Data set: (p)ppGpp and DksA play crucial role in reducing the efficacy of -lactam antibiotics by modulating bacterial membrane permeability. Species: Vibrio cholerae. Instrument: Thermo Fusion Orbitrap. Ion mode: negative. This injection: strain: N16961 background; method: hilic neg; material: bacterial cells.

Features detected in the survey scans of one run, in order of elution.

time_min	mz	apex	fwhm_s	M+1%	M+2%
3.06	256.0593	3.0e4	7	-	-
3.06	473.2182	3.0e4	73	-	-
3.06	301.1520	2.7e4	9	-	-
3.06	323.0887	2.0e4	7	-	-
3.06	277.9922	1.6e4	14	-	-
3.06	332.1617	1.5e4	11	-	-
3.06	332.0777	1.3e4	16	-	-
3.06	223.0824	1.1e4	20	-	-
3.06	400.8357	1.0e4	14	-	-
3.06	209.0126	9.9e3	7	-	-
3.06	324.9059	9.8e3	14	-	-
3.06	177.0920	9.8e3	167	-	-
3.06	326.9032	6.9e3	9	-	-
3.06	93.0344	6.8e3	108	-	-
3.06	416.8475	4.9e3	20	-	-
3.09	247.1705	4.6e4	177	-	-
3.09	282.9185	4.5e4	7	-	-
3.09	205.1598	2.7e4	122	-	-
3.09	356.8511	2.6e4	7	-	-
3.09	297.1531	2.5e4	57	-	-
3.09	242.9855	2.4e4	39	-	-
3.09	243.0277	2.4e4	11	-	-
3.09	173.0567	2.0e4	11	-	-
3.09	358.8485	1.6e4	7	-	-
3.09	296.1002	1.5e4	21	-	-
3.09	375.1312	1.5e4	21	-	-
3.09	257.0893	1.5e4	21	-	-
3.09	234.9992	1.3e4	12	-	-
3.09	372.2142	1.1e4	11	-	-
3.09	312.1722	1.1e4	35	-	-
3.09	262.0183	1.0e4	14	-	-
3.09	158.9117	8.7e3	64	-	-
3.09	471.2827	8.5e3	12	-	-
3.09	244.9825	7.9e3	113	-	-
3.09	406.9495	7.7e3	142	-	-
3.09	226.0834	7.6e3	25	-	-
3.09	267.2331	6.9e3	20	-	-
3.09	169.8772	5.7e3	64	-	-
3.12	334.6942	5.4e4	12	-	-
3.12	135.9208	5.4e4	14	-	-
3.12	256.7672	5.3e4	12	-	-
3.12	293.0660	4.7e4	21	12	34
3.12	260.7616	4.1e4	12	-	-
3.12	330.6998	4.1e4	12	-	-
3.12	325.1845	4.1e4	154	21	-
3.12	406.6296	3.7e4	11	-	-
3.12	119.9468	3.5e4	14	-	-
3.12	408.6269	3.1e4	11	-	-
3.12	171.1390	2.9e4	222	-	-
3.12	336.6915	2.8e4	12	-	-
3.12	141.9236	2.7e4	135	-	-
3.12	480.5622	2.7e4	11	-	-
3.12	98.9667	2.6e4	14	-	-
3.12	484.5567	2.6e4	9	-	-
3.12	117.9285	1.9e4	12	-	-
3.12	137.9178	1.9e4	14	-	-
3.12	191.1077	1.8e4	99	-	-
3.12	558.4894	1.6e4	14	-	-
3.12	279.2332	1.5e4	37	-	-
3.12	135.9708	1.4e4	98	-	-
3.12	359.7160	1.4e4	23	-	-
3.12	121.9439	1.4e4	9	-	-
3.12	83.0501	1.4e4	7	-	-
3.12	538.5208	1.3e4	7	-	-
3.12	706.3549	1.3e4	9	-	-
3.12	632.4218	1.2e4	9	-	-
3.12	168.8575	1.2e4	9	-	-
3.12	230.1147	1.1e4	7	-	-
3.12	126.0172	1.1e4	51	-	-
3.12	614.4507	1.1e4	9	-	-
3.12	708.3520	1.1e4	7	-	-
3.12	468.5825	1.1e4	9	-	-
3.12	357.7189	1.0e4	14	-	-
3.12	560.4866	1.0e4	9	-	-
3.12	394.6500	9.8e3	7	-	-
3.12	486.5539	9.4e3	9	-	-
3.12	283.7863	9.2e3	12	-	-
3.12	255.0889	9.2e3	21	-	-
3.12	628.4275	8.5e3	7	-	-
3.12	95.0249	8.0e3	199	-	-
3.12	141.0920	7.9e3	144	-	-
3.12	228.1435	7.9e3	12	-	-
3.12	435.6459	7.8e3	9	-	-
3.12	151.0399	6.9e3	67	-	-
3.12	509.5788	6.8e3	7	-	-
3.12	343.7421	6.7e3	9	-	-
3.12	435.1523	6.4e3	14	-	-
3.12	408.9466	5.7e3	23	-	-
3.12	298.7569	5.1e3	7	-	-
3.12	213.1496	4.8e3	16	-	-
3.15	94.9249	4.8e4	14	-	-
3.15	316.7230	3.6e4	12	-	-
3.15	411.1080	3.6e4	11	20	33
3.15	129.0920	3.2e4	201	-	-
3.15	482.5595	3.1e4	12	-	-
3.15	241.2174	3.0e4	161	19	-
3.15	215.0327	2.5e4	9	-	-
3.15	146.9658	2.2e4	14	-	-
3.15	242.0436	1.9e4	7	-	-
3.15	250.1450	1.8e4	220	-	-
